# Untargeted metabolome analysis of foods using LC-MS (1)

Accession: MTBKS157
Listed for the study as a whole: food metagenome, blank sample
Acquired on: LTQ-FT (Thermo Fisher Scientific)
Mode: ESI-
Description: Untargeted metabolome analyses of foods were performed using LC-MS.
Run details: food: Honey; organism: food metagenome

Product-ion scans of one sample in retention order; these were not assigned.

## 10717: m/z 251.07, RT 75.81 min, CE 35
'88.91' '3'
'95.03' '4'
'111.00' '3'
'117.08' '4'
'133.08' '3'
'149.04' '4'
'161.03' '14'
'163.13' '2'
'179.01' '5'
'191.07' '3'
'205.15' '4'
'207.07' '15'
'208.06' '8'
'209.01' '5'
'222.13' '8'
'223.21' '14'
'233.12' '21'
'251.08' '100'

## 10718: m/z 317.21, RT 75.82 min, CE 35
'299.28' '100'
'301.31' '2'

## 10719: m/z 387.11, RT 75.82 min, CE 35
'178.96' '5'
'216.99' '3'
'285.37' '3'
'299.32' '3'
'313.41' '3'
'323.01' '4'
'327.19' '3'
'335.57' '7'
'341.17' '100'
'342.28' '7'
'343.15' '20'
'351.21' '4'
'353.02' '3'
'355.56' '3'
'359.13' '9'
'368.64' '11'
'369.31' '29'
'371.27' '4'

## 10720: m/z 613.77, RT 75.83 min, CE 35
'345.94' '14'
'355.48' '14'
'454.99' '12'
'456.19' '9'
'463.98' '19'
'482.53' '18'
'495.98' '13'
'511.08' '11'
'517.21' '18'
'528.34' '40'
'549.90' '14'
'555.34' '14'
'563.62' '12'
'569.34' '16'
'570.20' '10'
'578.29' '10'
'595.14' '34'
'596.42' '100'

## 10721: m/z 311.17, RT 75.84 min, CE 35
'183.03' '100'
'183.99' '21'
'197.03' '11'
'226.10' '3'
'237.31' '4'
'239.22' '4'
'247.15' '8'
'249.28' '17'
'251.25' '5'
'252.99' '9'
'265.21' '6'
'266.32' '10'
'267.24' '15'
'275.31' '7'
'281.20' '3'
'293.22' '68'
'296.37' '3'
'311.36' '22'

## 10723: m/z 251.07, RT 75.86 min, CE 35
'100.91' '8'
'113.07' '5'
'118.89' '8'
'130.92' '7'
'137.01' '4'
'178.96' '10'
'190.94' '5'
'195.16' '8'
'206.24' '5'
'207.16' '24'
'208.12' '12'
'209.20' '16'
'221.34' '4'
'222.03' '9'
'223.20' '28'
'233.06' '17'
'235.17' '5'
'251.14' '100'

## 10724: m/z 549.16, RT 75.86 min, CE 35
'313.19' '5'
'322.09' '7'
'367.42' '7'
'420.13' '4'
'444.37' '4'
'458.20' '3'
'490.76' '5'
'500.95' '3'
'503.25' '100'
'504.59' '4'
'505.55' '4'
'513.20' '14'
'522.56' '6'
'523.74' '7'
'530.25' '6'
'531.26' '14'
'534.98' '3'
'542.13' '4'

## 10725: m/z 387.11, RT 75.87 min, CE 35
'161.11' '4'
'257.49' '2'
'263.05' '5'
'271.16' '5'
'295.21' '2'
'324.35' '3'
'325.16' '6'
'329.30' '5'
'341.03' '100'
'342.59' '10'
'343.31' '19'
'345.21' '5'
'355.31' '4'
'359.14' '3'
'368.32' '15'
'369.35' '29'
'371.46' '6'
'372.34' '3'

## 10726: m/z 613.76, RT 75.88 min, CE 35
'178.93' '15'
'201.03' '14'
'284.98' '40'
'314.99' '38'
'406.30' '18'
'409.83' '31'
'431.33' '36'
'438.96' '22'
'467.48' '26'
'513.47' '27'
'515.79' '40'
'566.79' '51'
'567.83' '66'
'570.30' '100'
'585.48' '16'
'595.11' '83'
'596.34' '49'
'605.14' '16'

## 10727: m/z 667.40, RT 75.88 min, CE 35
'273.21' '3'
'325.41' '8'
'487.53' '100'
'577.12' '3'
'623.29' '5'
'633.72' '3'
'638.20' '4'
'639.52' '3'
'651.93' '2'

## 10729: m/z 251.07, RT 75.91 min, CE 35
'88.82' '3'
'98.95' '2'
'112.77' '4'
'142.88' '4'
'161.02' '8'
'165.11' '3'
'179.00' '13'
'191.22' '4'
'207.08' '17'
'207.93' '5'
'209.27' '13'
'215.11' '6'
'222.05' '13'
'223.12' '18'
'224.14' '2'
'232.99' '9'
'234.81' '2'
'251.19' '100'

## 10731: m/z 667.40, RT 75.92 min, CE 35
'241.38' '3'
'249.40' '4'
'325.16' '8'
'433.15' '3'
'481.20' '3'
'487.44' '100'
'493.16' '3'
'497.26' '7'
'503.53' '8'
'504.25' '5'
'521.39' '4'
'583.42' '4'
'586.14' '3'
'613.34' '3'
'620.96' '4'
'623.31' '4'
'625.20' '5'
'630.86' '4'

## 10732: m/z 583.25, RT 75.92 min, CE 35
'213.22' '19'
'216.29' '4'
'220.26' '6'
'241.08' '100'
'288.38' '4'
'301.13' '18'
'354.95' '12'
'387.13' '14'
'394.41' '12'
'419.66' '6'
'463.49' '8'
'502.50' '5'
'511.30' '13'
'520.15' '3'
'535.54' '8'
'540.38' '17'
'564.27' '7'
'565.61' '9'

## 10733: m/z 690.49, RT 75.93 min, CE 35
'270.06' '9'
'333.16' '10'
'347.06' '19'
'348.19' '32'
'367.40' '15'
'412.28' '33'
'432.52' '26'
'517.95' '15'
'522.86' '25'
'528.56' '21'
'573.87' '12'
'624.91' '12'
'644.93' '30'
'647.61' '9'
'660.82' '21'
'662.65' '8'
'672.07' '100'

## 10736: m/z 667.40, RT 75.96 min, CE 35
'256.32' '3'
'325.28' '9'
'394.27' '3'
'397.10' '2'
'471.93' '5'
'487.52' '100'
'587.03' '3'
'621.31' '3'
'649.10' '6'

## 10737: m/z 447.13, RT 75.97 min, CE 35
'148.96' '74'
'158.84' '21'
'266.98' '16'
'303.27' '15'
'327.35' '9'
'347.21' '52'
'348.22' '12'
'366.99' '37'
'389.46' '41'
'392.43' '10'
'401.06' '55'
'403.93' '11'
'417.22' '100'
'418.24' '17'
'428.94' '47'
'431.42' '60'
'432.35' '10'
'433.41' '14'

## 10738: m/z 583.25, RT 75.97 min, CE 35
'178.88' '7'
'240.45' '14'
'241.45' '100'
'250.15' '16'
'340.95' '16'
'363.48' '19'
'382.48' '10'
'419.02' '49'
'487.37' '57'
'495.28' '10'
'522.22' '8'
'536.90' '26'
'551.36' '15'
'565.50' '8'
'583.53' '9'

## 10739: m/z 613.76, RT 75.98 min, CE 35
'187.11' '33'
'297.84' '44'
'315.07' '41'
'329.32' '44'
'333.30' '44'
'341.02' '71'
'351.57' '51'
'363.21' '47'
'372.44' '100'
'385.06' '72'
'395.19' '73'
'531.96' '63'
'538.72' '40'
'541.14' '41'
'567.05' '89'
'568.08' '36'
'594.88' '41'
'596.17' '100'

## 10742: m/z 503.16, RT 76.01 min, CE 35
'161.04' '35'
'179.07' '69'
'221.12' '36'
'262.59' '22'
'263.22' '14'
'323.23' '100'
'340.90' '72'
'391.88' '15'
'413.09' '14'
'417.12' '15'
'426.27' '16'
'441.41' '30'
'448.47' '13'
'456.80' '33'
'459.11' '48'
'465.40' '23'
'485.46' '34'
'500.00' '18'

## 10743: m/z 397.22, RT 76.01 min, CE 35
'216.28' '3'
'309.22' '13'
'321.31' '5'
'323.17' '16'
'325.26' '7'
'335.30' '100'
'351.00' '12'
'353.21' '51'
'354.30' '2'
'378.63' '3'
'379.28' '5'

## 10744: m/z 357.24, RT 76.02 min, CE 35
'201.32' '3'
'257.11' '3'
'261.32' '3'
'271.23' '3'
'285.38' '3'
'286.45' '2'
'295.21' '4'
'299.26' '2'
'310.88' '2'
'313.08' '8'
'314.20' '4'
'315.05' '4'
'321.10' '3'
'323.40' '7'
'325.22' '2'
'339.38' '100'
'341.23' '14'
'347.79' '2'

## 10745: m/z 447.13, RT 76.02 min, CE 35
'148.97' '31'
'158.97' '16'
'217.59' '10'
'267.09' '11'
'347.21' '42'
'354.00' '32'
'363.48' '9'
'366.47' '9'
'400.93' '28'
'402.11' '9'
'417.19' '100'
'418.36' '18'
'428.67' '66'
'429.37' '32'
'431.11' '13'
'432.32' '15'
'433.54' '10'
'437.43' '9'

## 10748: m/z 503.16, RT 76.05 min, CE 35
'158.94' '6'
'161.04' '11'
'171.29' '6'
'221.13' '53'
'255.33' '7'
'263.07' '6'
'323.18' '100'
'341.12' '58'
'347.01' '8'
'357.28' '13'
'381.77' '15'
'418.93' '6'
'443.11' '11'
'457.66' '43'
'459.56' '11'
'468.87' '6'
'485.02' '76'
'485.87' '13'

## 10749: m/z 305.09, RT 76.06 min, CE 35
'96.92' '16'
'101.03' '19'
'113.01' '42'
'125.07' '14'
'131.04' '13'
'142.91' '79'
'161.04' '40'
'176.91' '16'
'178.90' '21'
'185.04' '14'
'196.97' '16'
'214.96' '29'
'233.11' '14'
'244.87' '19'
'261.04' '29'
'275.21' '20'
'286.41' '53'
'287.20' '100'

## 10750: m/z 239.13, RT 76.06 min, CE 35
'97.03' '5'
'167.14' '100'
'177.10' '2'
'195.09' '70'
'211.09' '92'
'221.25' '6'

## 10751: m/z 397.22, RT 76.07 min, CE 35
'216.11' '6'
'309.30' '12'
'321.32' '2'
'323.16' '19'
'325.36' '8'
'335.27' '100'
'351.04' '18'
'353.31' '47'
'355.40' '2'
'379.33' '7'

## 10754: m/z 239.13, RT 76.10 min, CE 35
'96.98' '5'
'151.12' '3'
'165.08' '2'
'167.18' '92'
'195.06' '72'
'211.15' '100'
'221.12' '4'

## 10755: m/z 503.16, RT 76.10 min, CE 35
'161.11' '30'
'179.08' '75'
'220.88' '39'
'262.91' '25'
'280.83' '14'
'323.09' '100'
'341.18' '50'
'402.76' '20'
'424.37' '18'
'431.16' '22'
'440.49' '28'
'454.52' '32'
'457.35' '45'
'459.24' '79'
'460.17' '15'
'484.26' '46'
'485.20' '63'
'486.29' '20'

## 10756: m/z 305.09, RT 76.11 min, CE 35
'96.99' '13'
'112.99' '36'
'126.86' '28'
'143.03' '100'
'159.00' '13'
'161.04' '26'
'169.04' '24'
'174.91' '15'
'214.99' '14'
'221.07' '18'
'231.05' '15'
'245.04' '14'
'259.05' '15'
'261.06' '32'
'275.07' '19'
'277.23' '26'
'286.32' '43'
'287.24' '43'

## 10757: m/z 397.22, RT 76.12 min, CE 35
'216.24' '10'
'299.33' '3'
'309.48' '16'
'319.31' '2'
'321.25' '8'
'323.20' '29'
'325.16' '3'
'329.35' '2'
'335.30' '100'
'351.06' '30'
'353.33' '42'
'361.29' '3'
'369.00' '4'
'379.21' '10'

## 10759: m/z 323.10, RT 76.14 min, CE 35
'100.92' '30'
'113.00' '38'
'124.94' '8'
'130.84' '10'
'142.97' '27'
'155.13' '4'
'160.93' '100'
'179.00' '12'
'203.01' '7'
'221.08' '17'
'233.04' '76'
'235.23' '8'
'250.91' '5'
'263.07' '7'
'275.09' '6'
'277.14' '4'
'293.19' '5'
'305.10' '47'

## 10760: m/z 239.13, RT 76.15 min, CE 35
'96.95' '5'
'151.07' '2'
'167.14' '90'
'195.09' '76'
'211.15' '100'
'221.17' '4'

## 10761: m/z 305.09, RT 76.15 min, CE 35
'112.91' '25'
'124.91' '56'
'127.00' '33'
'138.98' '11'
'143.02' '95'
'160.99' '40'
'166.78' '15'
'197.17' '21'
'214.99' '64'
'227.16' '16'
'243.24' '13'
'245.11' '27'
'258.84' '24'
'261.19' '68'
'262.31' '26'
'275.23' '15'
'286.36' '43'
'287.27' '100'

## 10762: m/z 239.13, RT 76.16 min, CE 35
'151.01' '6'
'167.03' '4'
'169.08' '13'
'179.22' '3'
'184.52' '2'
'197.23' '100'
'213.17' '81'
'223.17' '14'

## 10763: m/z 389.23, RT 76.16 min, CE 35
'142.87' '10'
'176.98' '10'
'201.27' '11'
'233.20' '43'
'247.21' '36'
'261.24' '19'
'275.31' '63'
'289.25' '67'
'303.15' '15'
'315.33' '25'
'329.38' '11'
'333.05' '10'
'343.10' '19'
'345.40' '13'
'353.38' '18'
'357.42' '10'
'371.32' '100'
'372.57' '15'

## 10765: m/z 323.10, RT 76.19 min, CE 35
'101.00' '25'
'112.90' '28'
'118.88' '6'
'124.82' '4'
'130.96' '4'
'142.95' '24'
'160.90' '100'
'167.10' '4'
'179.01' '15'
'203.17' '14'
'215.11' '4'
'221.11' '20'
'233.08' '90'
'235.13' '13'
'245.02' '6'
'275.01' '6'
'293.20' '5'
'305.18' '42'

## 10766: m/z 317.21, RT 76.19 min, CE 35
'299.31' '100'
'301.16' '2'

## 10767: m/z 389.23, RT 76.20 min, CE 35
'158.98' '8'
'187.05' '8'
'204.97' '9'
'219.17' '10'
'233.08' '19'
'243.14' '7'
'247.19' '26'
'261.16' '31'
'275.24' '49'
'289.36' '60'
'301.29' '10'
'303.39' '16'
'329.21' '10'
'345.26' '9'
'353.33' '11'
'371.42' '100'
'372.40' '10'
'389.06' '12'

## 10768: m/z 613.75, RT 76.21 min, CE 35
'341.31' '17'
'343.46' '16'
'389.52' '36'
'397.57' '45'
'452.52' '37'
'478.28' '22'
'485.12' '15'
'497.50' '27'
'511.32' '51'
'553.30' '20'
'555.12' '24'
'567.28' '43'
'569.50' '22'
'577.54' '23'
'585.90' '33'
'595.25' '100'
'596.22' '39'
'597.36' '16'

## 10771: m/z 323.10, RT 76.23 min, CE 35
'100.91' '19'
'112.93' '24'
'118.97' '8'
'124.92' '8'
'130.90' '5'
'143.02' '25'
'158.90' '4'
'160.97' '98'
'179.10' '14'
'203.06' '11'
'215.04' '5'
'221.09' '14'
'233.06' '100'
'235.03' '7'
'263.12' '5'
'275.15' '6'
'277.05' '6'
'305.11' '43'

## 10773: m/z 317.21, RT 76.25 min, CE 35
'299.26' '100'
'301.28' '2'

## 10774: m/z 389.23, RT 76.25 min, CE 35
'157.15' '12'
'187.34' '14'
'204.99' '12'
'215.29' '10'
'219.15' '10'
'233.13' '23'
'247.19' '18'
'259.21' '10'
'261.03' '33'
'275.26' '39'
'289.33' '48'
'299.18' '12'
'303.29' '15'
'314.96' '14'
'343.22' '18'
'345.05' '10'
'353.49' '13'
'371.19' '100'

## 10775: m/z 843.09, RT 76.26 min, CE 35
'311.30' '45'
'339.49' '53'
'534.23' '11'
'605.47' '43'
'638.08' '28'
'644.44' '31'
'654.57' '20'
'661.32' '78'
'682.07' '29'
'785.28' '38'
'794.42' '100'
'799.10' '59'
'824.50' '48'
'827.06' '67'

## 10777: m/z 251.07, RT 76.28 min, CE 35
'89.12' '3'
'96.85' '3'
'101.16' '7'
'111.05' '3'
'112.72' '7'
'130.75' '3'
'142.98' '3'
'149.11' '4'
'189.18' '4'
'206.16' '4'
'207.08' '25'
'208.01' '10'
'209.09' '16'
'222.20' '11'
'223.11' '15'
'233.14' '19'
'235.12' '3'
'251.13' '100'

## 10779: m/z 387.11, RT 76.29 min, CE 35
'139.15' '4'
'241.27' '3'
'280.85' '2'
'283.01' '4'
'323.04' '8'
'327.34' '8'
'341.20' '100'
'342.87' '7'
'343.80' '2'
'351.43' '3'
'368.36' '14'
'369.34' '52'
'371.65' '2'

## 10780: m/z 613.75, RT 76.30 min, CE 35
'239.18' '20'
'271.13' '15'
'306.20' '24'
'351.23' '37'
'381.23' '14'
'382.89' '100'
'395.48' '15'
'425.20' '18'
'467.40' '23'
'477.33' '53'
'511.98' '15'
'518.37' '28'
'567.12' '25'
'568.07' '26'
'577.22' '29'
'585.17' '21'
'594.52' '23'
'595.32' '31'

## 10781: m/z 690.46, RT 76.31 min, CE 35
'240.09' '22'
'322.17' '18'
'341.31' '100'
'362.98' '11'
'404.99' '18'
'409.42' '21'
'456.18' '16'
'500.62' '14'
'506.72' '10'
'527.61' '9'
'529.44' '37'
'582.08' '53'
'584.13' '16'
'622.56' '14'
'644.96' '24'
'654.16' '24'
'672.09' '35'
'673.03' '28'

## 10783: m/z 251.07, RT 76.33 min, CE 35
'88.96' '6'
'101.02' '4'
'110.89' '6'
'112.89' '4'
'125.03' '5'
'130.92' '4'
'161.05' '3'
'179.13' '7'
'181.21' '5'
'183.20' '3'
'206.22' '3'
'207.23' '19'
'208.17' '9'
'209.07' '4'
'220.85' '9'
'223.31' '14'
'233.03' '27'
'251.09' '100'

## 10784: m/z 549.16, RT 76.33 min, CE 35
'341.14' '5'
'369.68' '4'
'374.93' '7'
'429.13' '5'
'436.46' '4'
'454.00' '4'
'457.09' '4'
'463.24' '4'
'467.24' '11'
'475.47' '4'
'480.89' '5'
'485.15' '5'
'488.72' '8'
'503.22' '100'
'522.14' '16'
'530.69' '6'
'531.56' '5'
'548.79' '5'

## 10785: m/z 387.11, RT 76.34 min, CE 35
'179.05' '4'
'201.05' '4'
'242.96' '4'
'303.10' '5'
'307.26' '8'
'323.13' '8'
'326.90' '14'
'329.37' '4'
'333.17' '4'
'341.11' '100'
'343.60' '4'
'351.35' '5'
'357.02' '4'
'357.65' '5'
'362.88' '5'
'368.45' '8'
'369.23' '30'
'371.32' '11'

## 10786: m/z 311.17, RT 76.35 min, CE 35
'170.02' '7'
'183.03' '100'
'183.99' '18'
'197.15' '8'
'211.09' '8'
'212.15' '3'
'220.97' '5'
'225.14' '3'
'239.26' '10'
'247.16' '7'
'248.20' '7'
'249.33' '14'
'267.28' '26'
'274.34' '5'
'283.18' '7'
'293.28' '62'
'294.08' '6'
'311.27' '24'

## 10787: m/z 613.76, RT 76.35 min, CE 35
'191.08' '23'
'202.97' '13'
'226.13' '17'
'241.47' '15'
'339.29' '16'
'396.15' '20'
'407.29' '27'
'483.03' '21'
'498.61' '14'
'509.08' '24'
'523.27' '16'
'539.35' '31'
'560.49' '25'
'567.18' '30'
'567.82' '100'
'570.40' '50'
'583.16' '62'
'589.79' '12'

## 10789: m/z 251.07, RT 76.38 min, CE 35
'88.98' '3'
'101.08' '3'
'112.92' '8'
'118.89' '5'
'144.87' '4'
'148.88' '5'
'167.02' '4'
'169.07' '4'
'178.98' '7'
'205.11' '4'
'207.02' '25'
'208.08' '8'
'209.25' '6'
'210.64' '3'
'223.21' '14'
'232.16' '3'
'233.20' '9'
'251.11' '100'

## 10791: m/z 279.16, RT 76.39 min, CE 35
'101.03' '2'
'107.02' '4'
'124.07' '3'
'137.06' '20'
'139.24' '5'
'160.86' '3'
'178.02' '77'
'181.07' '6'
'188.97' '3'
'191.20' '3'
'207.15' '100'
'221.96' '72'
'233.13' '10'
'235.12' '73'
'237.04' '6'
'251.17' '15'
'261.29' '11'
'279.06' '2'

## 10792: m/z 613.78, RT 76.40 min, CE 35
'268.28' '51'
'349.41' '87'
'406.28' '42'
'409.29' '37'
'452.70' '29'
'494.39' '42'
'511.58' '40'
'515.50' '84'
'518.10' '79'
'522.63' '62'
'531.39' '47'
'567.38' '100'
'569.39' '57'
'570.35' '64'
'583.10' '51'
'587.06' '36'
'595.19' '92'
'596.59' '74'

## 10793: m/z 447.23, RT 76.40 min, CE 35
'144.96' '18'
'221.13' '2'
'283.21' '13'
'301.29' '100'
'347.16' '3'
'355.42' '2'
'403.50' '4'
'405.44' '3'
'411.09' '6'
'417.27' '3'
'418.03' '3'
'429.27' '8'
'432.12' '3'

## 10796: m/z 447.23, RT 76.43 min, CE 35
'144.99' '21'
'225.06' '2'
'283.29' '15'
'301.33' '100'
'348.14' '3'
'395.25' '3'
'401.53' '2'
'403.35' '3'
'411.30' '2'
'417.27' '3'
'428.36' '4'
'429.51' '7'
'430.28' '3'

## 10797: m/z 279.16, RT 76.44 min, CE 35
'137.06' '14'
'151.20' '4'
'161.03' '4'
'178.10' '100'
'179.13' '6'
'207.17' '100'
'211.13' '6'
'217.10' '5'
'218.95' '5'
'222.09' '79'
'223.26' '5'
'233.18' '15'
'235.21' '92'
'243.09' '9'
'251.27' '13'
'259.03' '8'
'261.12' '21'
'262.24' '5'

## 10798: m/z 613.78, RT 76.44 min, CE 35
'253.42' '18'
'269.02' '18'
'275.19' '18'
'346.17' '19'
'422.21' '36'
'455.52' '21'
'467.58' '46'
'489.83' '40'
'522.89' '40'
'524.70' '20'
'541.28' '28'
'544.71' '33'
'549.62' '28'
'557.92' '34'
'567.76' '82'
'569.56' '21'
'577.60' '42'
'595.57' '100'

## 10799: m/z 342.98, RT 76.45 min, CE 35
'161.16' '3'
'179.08' '6'
'181.12' '4'
'193.02' '100'
'199.33' '6'
'203.12' '5'
'215.29' '5'
'283.61' '4'
'293.13' '6'
'297.34' '4'
'298.41' '12'
'299.36' '7'
'311.27' '10'
'314.23' '4'
'324.32' '15'
'325.31' '97'
'327.21' '17'
'343.21' '7'

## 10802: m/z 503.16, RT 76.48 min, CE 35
'160.88' '25'
'179.05' '14'
'202.92' '7'
'221.07' '28'
'232.98' '5'
'263.05' '18'
'279.26' '14'
'323.28' '100'
'341.03' '38'
'345.43' '7'
'377.17' '6'
'383.74' '6'
'443.43' '8'
'455.35' '9'
'457.50' '36'
'459.24' '15'
'474.46' '9'
'485.07' '32'

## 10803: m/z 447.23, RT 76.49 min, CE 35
'145.02' '9'
'283.22' '10'
'301.25' '100'
'347.23' '3'
'401.20' '3'
'403.48' '3'
'417.28' '3'
'429.31' '3'

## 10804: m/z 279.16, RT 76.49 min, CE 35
'78.92' '4'
'136.94' '11'
'139.29' '4'
'149.97' '4'
'161.02' '13'
'178.13' '69'
'189.14' '6'
'207.11' '81'
'211.07' '4'
'219.10' '6'
'221.90' '67'
'223.19' '4'
'232.94' '10'
'235.18' '100'
'237.11' '6'
'243.02' '6'
'251.25' '3'
'261.18' '28'

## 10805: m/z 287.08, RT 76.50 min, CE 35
'111.05' '9'
'112.91' '8'
'125.07' '49'
'131.08' '7'
'143.06' '33'
'156.31' '8'
'161.09' '11'
'179.04' '27'
'191.00' '8'
'195.44' '8'
'197.07' '18'
'199.04' '6'
'227.05' '13'
'241.37' '15'
'243.34' '7'
'251.23' '10'
'267.34' '10'
'269.19' '100'

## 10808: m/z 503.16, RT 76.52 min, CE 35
'160.89' '38'
'175.07' '11'
'178.97' '41'
'221.10' '19'
'262.83' '15'
'283.39' '13'
'285.46' '10'
'323.15' '100'
'341.06' '42'
'383.35' '9'
'412.49' '20'
'439.47' '19'
'455.48' '11'
'457.16' '40'
'459.24' '12'
'484.24' '8'
'485.20' '28'
'486.14' '12'

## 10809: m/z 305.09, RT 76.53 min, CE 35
'98.98' '9'
'101.02' '9'
'112.93' '24'
'125.02' '22'
'126.97' '19'
'143.01' '100'
'159.02' '9'
'160.91' '34'
'167.08' '16'
'178.91' '22'
'208.89' '13'
'214.89' '39'
'215.50' '9'
'244.98' '14'
'261.07' '32'
'275.13' '21'
'286.36' '63'
'287.22' '72'

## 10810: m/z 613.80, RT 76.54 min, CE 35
'223.92' '27'
'229.17' '20'
'269.11' '33'
'284.01' '27'
'286.48' '50'
'293.30' '23'
'343.00' '27'
'433.48' '36'
'452.45' '14'
'479.14' '55'
'485.29' '63'
'494.18' '22'
'518.32' '18'
'566.88' '15'
'569.72' '100'
'575.48' '18'
'593.52' '18'
'596.42' '55'

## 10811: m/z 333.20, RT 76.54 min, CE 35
'155.09' '7'
'208.93' '12'
'217.19' '42'
'219.22' '42'
'241.24' '11'
'244.76' '23'
'245.37' '15'
'246.45' '6'
'247.26' '20'
'261.28' '23'
'263.09' '68'
'271.25' '40'
'287.03' '72'
'287.64' '10'
'289.27' '55'
'305.25' '30'
'313.49' '17'
'315.28' '100'

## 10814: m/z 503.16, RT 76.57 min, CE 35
'161.05' '34'
'178.80' '26'
'221.17' '13'
'278.87' '10'
'280.94' '8'
'295.34' '8'
'323.20' '100'
'333.20' '10'
'340.59' '14'
'341.19' '27'
'430.80' '11'
'442.99' '9'
'457.12' '28'
'472.39' '9'
'483.29' '11'
'484.38' '8'
'485.36' '25'
'486.26' '10'

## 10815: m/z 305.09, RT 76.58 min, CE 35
'96.99' '9'
'100.69' '14'
'113.08' '12'
'124.97' '45'
'127.01' '50'
'143.02' '65'
'154.98' '9'
'160.95' '44'
'167.02' '10'
'178.97' '31'
'197.03' '9'
'213.07' '13'
'215.12' '33'
'245.00' '22'
'261.09' '15'
'275.04' '11'
'286.19' '17'
'287.23' '100'

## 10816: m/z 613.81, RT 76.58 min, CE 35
'209.16' '21'
'240.97' '40'
'243.10' '22'
'271.35' '24'
'393.89' '24'
'431.33' '33'
'460.18' '30'
'466.78' '20'
'529.54' '35'
'541.37' '30'
'551.18' '21'
'555.18' '26'
'567.26' '100'
'569.08' '20'
'570.14' '82'
'595.56' '37'
'596.50' '23'
'604.40' '30'

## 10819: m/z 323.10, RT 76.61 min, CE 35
'100.99' '27'
'112.98' '31'
'118.95' '8'
'124.96' '6'
'130.95' '8'
'142.97' '24'
'160.98' '100'
'167.09' '5'
'179.00' '17'
'203.11' '13'
'221.03' '8'
'233.07' '91'
'235.12' '9'
'245.01' '5'
'263.00' '6'
'275.15' '6'
'293.17' '5'
'305.19' '40'

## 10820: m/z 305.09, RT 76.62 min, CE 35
'96.95' '14'
'100.95' '17'
'113.05' '25'
'124.97' '25'
'126.99' '18'
'142.99' '57'
'155.10' '14'
'161.06' '18'
'174.87' '15'
'178.85' '18'
'196.89' '16'
'215.09' '30'
'233.12' '15'
'261.05' '19'
'272.83' '17'
'274.95' '13'
'286.35' '39'
'287.17' '100'

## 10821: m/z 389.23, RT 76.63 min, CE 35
'157.22' '12'
'201.10' '13'
'215.40' '13'
'218.94' '8'
'233.06' '29'
'243.34' '15'
'247.18' '24'
'261.22' '91'
'275.19' '44'
'289.29' '17'
'301.37' '9'
'303.40' '23'
'329.05' '21'
'343.17' '11'
'353.13' '9'
'371.48' '100'
'372.37' '10'
'373.31' '9'
